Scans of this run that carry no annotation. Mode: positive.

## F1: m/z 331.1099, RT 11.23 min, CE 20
(43.054 100)
(55.054 35)
(56.059 17)
(79.051 66)
(81.147 10)
(189.089 28)
(197.860 39)
(211.311 9)
(248.949 64)

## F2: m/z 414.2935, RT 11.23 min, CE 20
(43.017 21)
(43.055 24)
(45.037 21)
(55.053 34)
(71.084 41)
(105.066 44)
(117.065 24)
(133.083 41)
(145.100 21)
(149.093 26)
(172.093 25)
(173.131 25)
(203.174 21)
(227.123 25)
(229.154 33)
(339.261 41)
(368.286 25)
(414.292 100)

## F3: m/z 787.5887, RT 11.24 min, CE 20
(48.024 2)
(87.098 2)
(124.999 9)
(184.071 100)
(185.076 4)
(262.992 3)
(282.275 3)
(375.205 3)
(428.137 3)
(485.221 2)
(518.140 3)
(603.519 2)
(605.546 4)
(618.173 2)
(787.589 8)

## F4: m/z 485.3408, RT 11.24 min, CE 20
(57.068 28)
(61.039 21)
(159.028 19)
(214.165 15)
(240.084 25)
(247.202 23)
(255.205 19)
(257.222 38)
(291.224 15)
(293.204 23)
(307.189 15)
(309.198 24)
(310.139 21)
(310.232 31)
(311.220 100)
(335.251 18)
(389.164 15)
(433.252 18)

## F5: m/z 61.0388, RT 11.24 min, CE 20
(44.012 100)

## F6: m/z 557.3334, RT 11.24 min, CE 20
(61.038 84)
(105.068 31)
(107.083 36)
(135.115 25)
(141.015 30)
(141.032 28)
(161.127 69)
(174.135 22)
(189.161 41)
(198.101 29)
(285.253 100)
(286.259 73)
(303.262 48)
(307.983 23)
(357.122 23)
(437.131 26)
(444.155 23)
(484.191 23)

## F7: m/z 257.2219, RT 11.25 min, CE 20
(43.057 43)
(44.048 51)
(51.939 53)
(67.053 44)
(95.082 23)
(145.059 33)
(163.070 48)
(173.130 48)
(257.223 100)

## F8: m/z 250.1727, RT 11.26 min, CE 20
(55.053 79)
(66.941 15)
(67.053 100)
(82.072 15)
(105.068 53)
(111.066 60)
(114.876 15)
(145.007 15)
(153.037 47)
(177.088 77)
(185.132 71)
(197.860 15)
(239.153 15)
(247.199 15)

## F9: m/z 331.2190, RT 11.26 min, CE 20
(56.963 71)
(62.989 69)
(67.054 82)
(103.053 53)
(109.099 87)
(115.052 65)
(119.083 56)
(123.077 47)
(147.080 53)
(161.055 82)
(165.090 52)
(165.127 63)
(182.105 53)
(192.005 63)
(201.121 52)
(221.149 85)
(253.087 71)
(331.215 100)

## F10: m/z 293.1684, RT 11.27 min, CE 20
(41.038 100)
(43.053 51)
(46.487 12)
(53.037 49)
(55.343 12)
(57.032 55)
(60.072 12)
(65.590 12)
(69.069 53)
(78.042 12)
(103.053 70)
(150.024 75)
(179.081 45)
(207.114 57)
(215.985 56)
(216.045 38)
(219.132 68)
(293.168 45)

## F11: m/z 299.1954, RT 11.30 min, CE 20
(41.038 60)
(45.032 32)
(55.053 80)
(57.068 51)
(67.053 100)
(68.050 55)
(69.068 36)
(81.032 30)
(84.042 32)
(95.083 40)
(107.083 53)
(115.055 41)
(119.083 42)
(137.093 33)
(138.078 37)
(148.056 65)
(159.115 51)
(239.141 31)

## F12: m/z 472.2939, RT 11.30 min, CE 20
(53.002 8)
(67.052 10)
(71.012 8)
(155.006 8)
(184.073 8)
(185.112 8)
(189.124 8)
(221.186 9)
(279.224 7)
(293.185 7)
(299.253 7)
(339.191 8)
(351.225 9)
(352.161 9)
(365.208 7)
(409.250 10)
(454.301 6)
(472.294 100)

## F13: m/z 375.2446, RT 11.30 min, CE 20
(56.020 8)
(62.921 2)
(76.886 2)
(104.060 8)
(109.033 2)
(128.944 2)
(133.098 11)
(136.047 8)
(138.019 7)
(163.073 9)
(207.121 8)
(236.030 2)
(251.064 2)
(290.805 2)
(332.167 3)
(343.972 2)
(375.242 100)

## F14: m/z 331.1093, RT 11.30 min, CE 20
(41.039 62)
(57.070 62)
(67.053 61)
(71.083 56)
(81.033 69)
(93.068 71)
(109.100 100)
(136.031 18)
(155.994 62)
(178.072 72)
(198.124 56)
(239.179 60)
(249.144 64)
(262.158 44)
(266.218 54)
(273.182 32)
(296.166 68)
(296.469 15)

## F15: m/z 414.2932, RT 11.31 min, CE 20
(43.054 21)
(46.036 10)
(56.058 12)
(81.070 10)
(91.053 14)
(105.067 19)
(121.100 12)
(123.121 11)
(143.083 10)
(145.098 11)
(159.024 10)
(185.129 13)
(199.146 11)
(205.153 11)
(278.172 12)
(318.200 13)
(339.263 21)
(414.294 100)

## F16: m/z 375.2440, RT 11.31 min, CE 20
(41.038 19)
(61.037 17)
(61.060 3)
(73.063 3)
(90.946 3)
(91.053 20)
(95.083 16)
(107.082 27)
(165.126 11)
(166.084 3)
(227.175 12)
(295.178 7)
(315.155 9)
(316.238 16)
(319.222 8)
(331.219 7)
(342.205 8)
(375.243 100)

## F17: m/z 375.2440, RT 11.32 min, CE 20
(48.918 3)
(48.960 3)
(57.033 15)
(126.034 15)
(137.051 32)
(138.940 3)
(143.087 7)
(165.921 3)
(173.132 12)
(190.154 3)
(200.872 3)
(225.145 20)
(250.720 3)
(271.916 3)
(297.216 7)
(343.386 7)
(345.384 4)
(375.242 100)

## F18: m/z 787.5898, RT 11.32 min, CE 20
(60.079 8)
(124.998 5)
(166.060 5)
(184.071 100)
(185.076 7)
(186.073 3)
(459.152 2)
(470.275 2)
(504.331 3)
(639.768 2)
(709.785 2)
(785.565 3)
(785.606 3)
(785.638 2)
(787.583 9)

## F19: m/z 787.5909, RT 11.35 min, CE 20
(124.998 6)
(184.070 100)
(185.073 9)
(283.172 2)
(292.294 3)
(336.244 2)
(340.099 2)
(602.505 3)
(604.538 2)
(755.530 2)
(785.572 4)
(787.593 7)

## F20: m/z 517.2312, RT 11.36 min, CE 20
(67.052 38)
(147.112 54)
(149.130 27)
(181.004 28)
(189.163 26)
(199.017 100)
(200.020 24)
(203.172 25)
(234.157 21)
(265.175 25)
(291.020 22)
(340.189 23)
(340.305 21)
(341.205 59)
(342.201 22)
(359.213 56)
(363.845 27)
(517.231 71)

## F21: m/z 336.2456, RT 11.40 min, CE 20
(85.063 21)
(89.962 3)
(100.007 3)
(111.147 3)
(124.963 3)
(143.083 16)
(158.068 3)
(169.055 18)
(185.131 11)
(207.087 3)
(227.142 8)
(238.931 3)
(244.999 3)
(253.120 15)
(272.214 19)
(282.720 3)
(287.769 3)
(336.247 100)

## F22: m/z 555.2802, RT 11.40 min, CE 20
(61.038 100)
(123.115 25)
(135.146 15)
(147.119 22)
(171.113 16)
(176.148 15)
(231.942 29)
(255.208 23)
(300.202 20)
(303.265 19)
(319.220 69)
(364.054 18)
(377.222 15)
(379.191 18)
(379.250 15)
(379.271 24)
(381.082 17)
(494.926 18)

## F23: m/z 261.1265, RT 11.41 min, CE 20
(55.017 30)
(58.994 10)
(78.313 7)
(80.666 7)
(86.438 7)
(88.286 7)
(90.088 7)
(91.727 7)
(101.259 7)
(139.885 34)
(157.926 16)
(261.128 100)

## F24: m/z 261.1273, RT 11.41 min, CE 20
(42.038 10)
(43.016 57)
(53.938 40)
(55.933 47)
(56.941 80)
(61.906 10)
(67.880 10)
(70.071 39)
(100.864 10)
(129.067 18)
(133.098 53)
(149.011 48)
(175.147 28)
(199.240 11)
(200.104 36)
(214.125 48)
(245.016 29)
(261.128 100)

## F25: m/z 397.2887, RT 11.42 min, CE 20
(41.038 83)
(43.052 73)
(44.061 53)
(45.033 69)
(57.069 36)
(61.038 46)
(69.068 30)
(71.082 71)
(151.072 31)
(157.999 29)
(163.993 31)
(177.111 45)
(184.068 64)
(209.160 29)
(271.148 100)
(303.095 41)
(319.191 32)
(337.926 33)

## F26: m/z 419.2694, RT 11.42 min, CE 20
(53.009 38)
(70.073 36)
(93.067 28)
(97.063 30)
(104.061 50)
(119.083 30)
(162.135 36)
(184.071 34)
(189.027 56)
(199.018 42)
(207.045 47)
(259.124 25)
(299.043 30)
(307.198 24)
(336.157 43)
(342.172 37)
(360.176 23)
(419.268 100)

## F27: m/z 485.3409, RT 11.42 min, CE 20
(45.033 100)
(62.941 5)
(71.083 24)
(80.963 5)
(107.051 29)
(142.861 5)
(169.031 19)
(177.109 17)
(205.989 5)
(246.148 20)
(253.193 12)
(301.303 5)
(309.200 35)
(380.748 5)
(426.309 19)
(460.900 6)
(469.174 25)
(470.084 11)

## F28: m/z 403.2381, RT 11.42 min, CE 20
(49.059 13)
(57.070 77)
(127.965 13)
(167.913 51)
(168.906 13)
(181.785 13)
(183.114 51)
(210.250 13)
(221.203 13)
(231.079 52)
(231.242 19)
(233.871 13)
(240.923 13)
(284.080 13)
(319.075 78)
(329.191 54)
(343.190 43)
(403.236 100)

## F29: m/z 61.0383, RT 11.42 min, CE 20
(44.978 100)
(44.985 27)
(45.769 24)
(49.678 24)
(50.146 24)

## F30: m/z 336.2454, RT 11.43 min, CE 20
(44.048 18)
(55.978 16)
(78.019 18)
(79.889 3)
(107.864 3)
(113.022 23)
(165.068 4)
(178.039 3)
(228.031 3)
(273.183 10)
(278.995 3)
(285.007 10)
(289.181 13)
(319.798 3)
(327.312 3)
(336.246 100)

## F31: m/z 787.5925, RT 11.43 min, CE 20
(60.078 3)
(124.998 3)
(167.065 2)
(184.071 100)
(185.076 5)
(329.200 2)
(785.591 2)
(785.639 5)
(787.592 7)

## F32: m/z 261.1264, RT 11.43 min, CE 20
(40.760 14)
(55.052 23)
(56.019 72)
(67.054 94)
(69.068 51)
(81.067 70)
(109.654 14)
(115.052 54)
(141.067 59)
(186.995 69)
(199.171 52)
(221.727 14)
(222.040 44)
(228.078 61)
(261.125 100)

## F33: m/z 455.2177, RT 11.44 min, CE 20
(57.069 100)
(67.053 44)
(71.012 43)
(111.115 47)
(135.078 36)
(171.113 32)
(199.107 50)
(201.177 68)
(243.084 38)
(261.181 41)
(279.189 64)
(280.189 35)
(293.196 34)
(317.640 39)
(324.976 41)
(341.033 51)
(397.283 47)
(427.321 51)

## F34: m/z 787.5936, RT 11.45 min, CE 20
(86.094 2)
(124.999 6)
(126.002 3)
(184.071 100)
(185.065 3)
(185.072 3)
(324.183 2)
(448.249 2)
(603.529 2)
(605.536 2)
(785.573 3)
(785.636 3)
(787.592 9)

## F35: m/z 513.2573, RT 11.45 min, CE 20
(57.032 27)
(105.070 33)
(133.100 20)
(141.019 20)
(203.175 22)
(208.948 30)
(221.109 30)
(241.157 39)
(258.224 17)
(319.221 40)
(321.211 22)
(337.190 26)
(337.231 100)
(338.196 20)
(339.142 17)
(388.188 22)
(453.119 19)
(513.261 22)

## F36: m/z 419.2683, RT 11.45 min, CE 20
(41.038 36)
(43.028 41)
(78.037 6)
(105.068 26)
(169.983 6)
(180.098 21)
(181.112 6)
(195.003 27)
(215.139 26)
(217.025 33)
(229.755 6)
(243.131 14)
(260.091 19)
(285.060 11)
(301.012 28)
(357.196 20)
(417.379 9)
(419.267 100)

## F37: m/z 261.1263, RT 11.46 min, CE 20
(44.051 45)
(75.025 63)
(105.068 33)
(117.068 56)
(122.098 55)
(133.078 32)
(227.602 81)
(230.091 35)
(261.125 100)

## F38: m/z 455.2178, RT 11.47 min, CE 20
(61.038 45)
(71.084 63)
(107.083 51)
(108.479 52)
(141.067 47)
(164.916 100)
(165.088 57)
(183.057 87)
(187.143 87)
(191.000 53)
(194.129 55)
(217.010 61)
(247.202 68)
(279.227 87)
(280.191 52)
(281.144 49)
(282.102 47)
(321.182 57)

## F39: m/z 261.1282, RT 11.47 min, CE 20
(44.049 100)
(61.039 29)
(121.098 22)
(141.828 16)
(151.075 45)
(153.067 64)
(160.968 75)
(171.165 16)
(185.194 16)
(185.902 16)
(187.147 91)
(208.099 16)
(213.266 16)
(228.803 16)
(231.742 16)
(236.237 16)
(261.129 44)

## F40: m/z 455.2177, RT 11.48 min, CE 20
(55.052 91)
(71.085 95)
(119.099 21)
(148.363 34)
(201.161 71)
(203.173 62)
(219.158 100)
(243.229 50)
(253.087 95)
(261.249 41)
(280.194 59)
(300.126 69)
(329.117 78)
(396.781 95)
(404.157 62)
(426.311 79)
(426.807 22)
(455.217 50)

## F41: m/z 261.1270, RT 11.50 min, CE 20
(55.934 16)
(77.942 6)
(117.855 6)
(138.994 7)
(148.070 6)
(170.056 15)
(174.787 6)
(178.224 6)
(188.151 35)
(193.153 6)
(261.128 100)

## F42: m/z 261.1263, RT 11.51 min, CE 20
(43.017 50)
(53.001 63)
(91.052 63)
(103.960 10)
(149.072 28)
(197.913 10)
(199.828 10)
(203.101 36)
(210.074 10)
(217.083 27)
(261.124 100)

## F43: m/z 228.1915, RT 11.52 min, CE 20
(41.038 31)
(43.053 59)
(44.012 35)
(53.038 44)
(55.053 100)
(56.054 37)
(57.069 38)
(62.058 26)
(67.053 92)
(69.069 61)
(70.604 6)
(71.052 12)
(95.083 51)
(97.064 27)
(128.059 31)
(131.084 21)
(149.094 20)
(197.057 19)

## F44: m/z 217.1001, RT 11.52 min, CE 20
(56.940 100)
(61.039 81)
(103.038 33)
(113.864 33)
(118.948 33)
(204.782 33)

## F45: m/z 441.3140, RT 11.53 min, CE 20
(45.033 100)
(46.035 24)
(105.069 19)
(109.103 26)
(118.968 25)
(133.085 45)
(149.022 22)
(154.004 19)
(165.089 42)
(231.207 15)
(247.200 21)
(248.203 29)
(272.157 18)
(291.232 18)
(315.179 16)
(379.271 18)
(407.231 28)
(411.792 18)

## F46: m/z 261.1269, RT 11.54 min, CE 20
(41.038 50)
(49.463 8)
(51.588 8)
(54.613 8)
(57.071 100)
(59.833 8)
(59.868 8)
(77.671 8)
(93.187 8)
(95.084 39)
(122.632 8)
(130.975 38)
(140.426 8)
(143.200 8)
(184.309 8)

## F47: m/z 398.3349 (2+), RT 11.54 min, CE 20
(45.033 100)
(57.068 42)
(58.064 19)
(61.040 28)
(71.084 67)
(105.068 19)
(117.066 23)
(133.084 29)
(165.089 45)
(184.072 40)
(185.128 18)
(208.174 23)
(242.861 23)
(262.250 39)
(264.260 19)
(271.147 24)
(273.164 18)
(376.225 22)

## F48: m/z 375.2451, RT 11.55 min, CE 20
(43.018 12)
(63.930 3)
(98.992 3)
(99.850 3)
(99.919 3)
(108.125 3)
(154.949 3)
(161.130 17)
(193.101 13)
(197.079 10)
(198.112 3)
(226.933 12)
(241.121 12)
(244.056 6)
(311.118 12)
(319.223 10)
(357.195 15)
(375.244 100)

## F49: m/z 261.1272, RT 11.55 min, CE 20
(44.012 69)
(49.675 16)
(54.995 16)
(57.068 83)
(65.679 16)
(69.540 16)
(78.334 16)
(91.923 16)
(103.169 43)
(110.333 16)
(142.235 16)
(149.508 16)
(151.622 16)
(154.965 78)
(233.275 16)
(261.123 100)

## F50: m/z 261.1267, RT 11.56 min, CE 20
(40.589 18)
(45.676 18)
(56.629 18)
(56.847 18)
(61.019 18)
(61.886 18)
(63.639 18)
(70.029 100)
(72.568 18)
(73.029 73)
(80.759 18)
(85.746 18)
(117.761 18)
(140.082 18)
(143.083 49)
(176.079 65)
(220.058 69)
(261.124 73)

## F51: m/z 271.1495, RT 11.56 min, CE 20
(41.038 73)
(55.054 100)
(58.065 41)
(71.085 64)
(113.985 28)
(125.130 59)
(128.059 67)
(130.075 55)
(149.132 45)
(156.091 45)
(157.099 47)
(165.088 38)
(173.097 55)
(175.142 63)
(179.140 37)
(211.146 36)
(254.549 17)
(255.220 51)

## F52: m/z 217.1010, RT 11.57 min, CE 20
(43.053 100)
(58.081 26)
(130.075 26)
(140.029 77)
(148.989 83)
(174.180 74)

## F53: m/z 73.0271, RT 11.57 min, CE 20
(51.918 13)
(53.635 13)
(55.934 100)
(57.737 13)
(65.214 13)

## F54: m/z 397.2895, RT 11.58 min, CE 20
(43.057 46)
(45.032 72)
(71.084 48)
(73.028 59)
(83.083 75)
(93.069 39)
(119.085 40)
(133.082 32)
(143.083 38)
(147.078 35)
(165.088 46)
(177.128 37)
(184.073 100)
(185.132 40)
(262.250 39)
(297.217 49)
(333.198 32)
(351.153 32)

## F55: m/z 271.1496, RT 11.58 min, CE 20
(41.623 15)
(41.682 15)
(55.052 78)
(56.206 15)
(57.032 75)
(59.328 24)
(65.305 15)
(71.087 73)
(77.037 68)
(80.947 85)
(109.087 80)
(117.070 58)
(121.100 100)
(135.135 17)
(136.116 81)
(143.083 76)
(225.100 49)
(254.242 53)

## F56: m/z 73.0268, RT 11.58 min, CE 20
(42.740 100)
(44.293 100)
(50.059 100)
(63.129 100)
(64.846 100)
(68.015 100)

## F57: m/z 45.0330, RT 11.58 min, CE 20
(40.168 100)

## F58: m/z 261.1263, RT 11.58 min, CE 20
(69.069 100)
(93.067 60)
(100.133 15)
(102.975 15)
(114.984 70)
(193.072 15)
(219.016 42)
(232.815 15)
(261.127 40)

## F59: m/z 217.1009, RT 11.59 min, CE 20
(43.054 53)
(46.016 24)
(47.903 24)
(64.889 24)
(117.037 24)
(125.093 100)

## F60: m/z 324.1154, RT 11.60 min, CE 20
(43.016 71)
(43.054 36)
(55.018 100)
(61.038 89)
(69.069 43)
(107.949 16)
(115.053 73)
(189.159 62)
(197.127 86)
(233.074 100)
(249.088 61)
(265.091 71)
(306.105 71)
(324.116 55)

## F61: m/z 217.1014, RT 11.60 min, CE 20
(52.907 19)
(56.941 89)
(96.935 100)
(105.052 19)
(105.948 19)
(135.128 19)
(155.902 23)
(161.054 19)
(194.974 19)
(217.103 89)

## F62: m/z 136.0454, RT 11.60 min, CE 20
(43.055 100)
(43.288 100)
(43.669 100)
(46.865 100)
(48.287 100)
(51.303 100)
(51.673 100)
(62.650 100)
(62.769 100)
(76.861 100)
(93.810 100)
(101.906 100)
(103.550 100)
(109.309 100)
(119.034 100)

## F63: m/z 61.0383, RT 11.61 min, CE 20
(44.303 100)
(51.335 100)
(54.560 100)

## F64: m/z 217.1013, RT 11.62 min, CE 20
(50.989 15)
(52.983 15)
(56.941 84)
(57.069 84)
(75.915 16)
(94.099 15)
(111.008 100)
(116.004 15)
(120.907 15)
(128.061 46)
(129.030 61)
(141.125 15)
(153.030 15)
(158.976 54)
(212.084 15)

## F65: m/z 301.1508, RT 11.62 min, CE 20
(43.053 31)
(44.049 29)
(45.014 30)
(45.032 41)
(56.050 23)
(57.070 100)
(67.054 34)
(69.044 48)
(70.065 29)
(129.068 23)
(148.063 22)
(161.137 41)
(167.929 23)
(168.086 25)
(169.098 23)
(256.262 26)
(268.174 23)
(301.151 31)

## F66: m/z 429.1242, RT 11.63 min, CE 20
(56.058 96)
(83.940 13)
(93.067 41)
(103.053 62)
(119.083 49)
(126.023 13)
(151.110 49)
(161.130 62)
(188.006 69)
(203.179 100)
(221.049 46)
(255.205 62)
(268.115 68)
(293.175 71)
(326.128 29)
(377.464 62)
(394.181 26)
(410.297 63)

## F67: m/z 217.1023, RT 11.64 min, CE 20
(43.054 89)
(48.363 15)
(48.918 15)
(52.281 15)
(52.316 15)
(55.937 44)
(57.032 48)
(57.673 27)
(66.807 15)
(67.934 71)
(91.522 15)
(96.644 15)
(96.657 15)
(115.223 15)
(115.385 15)
(115.602 15)
(145.098 97)
(217.102 100)

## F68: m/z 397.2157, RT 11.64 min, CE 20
(41.038 73)
(42.032 34)
(43.054 50)
(45.033 61)
(55.018 37)
(55.052 54)
(56.061 30)
(61.042 37)
(69.067 69)
(71.083 35)
(82.063 68)
(89.059 58)
(117.069 28)
(147.114 100)
(184.070 60)
(203.177 54)
(271.152 35)
(379.150 31)

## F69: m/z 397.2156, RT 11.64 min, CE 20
(41.038 53)
(43.017 27)
(43.054 65)
(45.032 51)
(53.037 43)
(57.033 34)
(61.039 27)
(67.053 67)
(69.069 53)
(71.084 82)
(81.068 54)
(95.047 30)
(119.085 87)
(147.117 100)
(184.071 59)
(201.163 35)
(203.177 55)
(204.179 48)

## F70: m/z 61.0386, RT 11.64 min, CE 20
(41.771 100)
(45.565 100)

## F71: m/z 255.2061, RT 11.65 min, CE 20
(45.905 18)
(52.024 18)
(89.002 18)
(119.051 18)
(145.997 18)
(147.115 35)
(153.815 18)
(159.113 84)
(162.133 71)
(167.189 18)
(213.172 82)
(219.029 75)
(230.113 18)
(245.854 18)
(255.207 100)

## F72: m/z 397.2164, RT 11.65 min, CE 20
(43.053 43)
(45.033 100)
(53.038 17)
(55.052 32)
(57.032 22)
(57.068 38)
(61.038 22)
(67.053 20)
(69.070 35)
(81.069 46)
(89.058 21)
(93.068 18)
(94.072 15)
(119.083 20)
(141.017 16)
(159.026 20)
(258.035 20)
(264.267 20)

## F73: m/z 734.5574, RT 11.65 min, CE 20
(55.978 3)
(60.081 11)
(62.022 3)
(110.970 3)
(158.078 10)
(184.070 100)
(216.072 17)
(264.271 11)
(396.701 15)
(459.189 11)
(460.194 6)
(463.981 9)
(497.041 14)
(571.038 9)
(611.081 7)
(619.880 11)
(641.305 11)
(734.554 48)

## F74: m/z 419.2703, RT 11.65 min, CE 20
(41.039 24)
(43.932 2)
(69.032 12)
(81.070 14)
(111.958 13)
(169.062 4)
(175.919 2)
(177.920 9)
(180.877 2)
(203.177 9)
(205.142 2)
(207.168 8)
(210.072 9)
(243.128 8)
(258.075 9)
(313.992 2)
(384.368 3)
(419.267 100)

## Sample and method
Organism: Homo sapiens
Mass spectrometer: Bruker TIMS tof MS
This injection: material: urine; extract: untreated raw urine; factor: Metabolite peak Area; chromatography: Reversed phase; Bruker Intensity Solo 1.8 C18-2 (2.1 × 100 mm 1.8 μm 90 Å); sample source: Urine
Study: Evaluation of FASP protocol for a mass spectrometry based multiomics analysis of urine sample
